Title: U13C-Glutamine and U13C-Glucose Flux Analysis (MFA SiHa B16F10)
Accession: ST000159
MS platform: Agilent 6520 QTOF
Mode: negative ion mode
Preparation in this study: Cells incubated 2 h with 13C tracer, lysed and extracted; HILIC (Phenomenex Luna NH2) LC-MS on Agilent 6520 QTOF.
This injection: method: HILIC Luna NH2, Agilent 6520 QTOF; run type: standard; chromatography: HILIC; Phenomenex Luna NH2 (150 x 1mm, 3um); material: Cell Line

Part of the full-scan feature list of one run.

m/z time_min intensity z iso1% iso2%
320.165 15.48 1.4e3 - - -
331.001 15.50 1.6e3 - - -
430.246 15.50 1.0e3 - - -
209.074 15.53 1.2e3 - - -
312.902 15.53 1.1e3 - - -
274.058 15.55 9.9e2 - - -
491.299 15.56 1.1e3 - - -
433.278 15.56 9.6e2 - - -
364.894 15.58 1.9e3 1 27 -
291.109 15.58 1.8e3 - - -
265.008 15.58 1.8e3 - - -
233.054 15.58 1.4e3 - - -
296.085 15.58 9.7e2 - - -
474.846 15.60 2.0e3 - - -
202.059 15.60 1.3e3 - - -
249.041 15.60 1.2e3 - - -
291.105 15.60 1.2e3 - - -
211.084 15.61 2.0e3 - - -
258.930 15.61 1.9e3 - - -
397.871 15.61 9.9e2 - - -
193.062 15.65 2.0e3 - - -
225.054 15.65 1.5e3 - - -
405.163 15.65 1.4e3 - - -
248.980 15.68 2.5e3 - - -
334.151 15.70 1.5e3 - - -
345.017 15.70 1.1e3 - - -
461.285 15.70 1.1e3 - - -
390.969 15.70 9.8e2 - - -
473.290 15.71 1.4e3 - - -
463.273 15.71 1.2e3 - - -
353.142 15.71 1.1e3 - - -
337.905 15.73 1.8e3 - - -
196.911 15.73 1.5e3 - - -
489.295 15.75 1.5e3 - - -
446.262 15.75 1.1e3 - - -
956.985 15.75 9.6e2 - - -
514.952 15.76 2.3e3 - - -
265.012 15.78 2.2e3 - - -
186.980 15.78 1.3e3 - - -
233.050 15.80 1.4e3 - - -
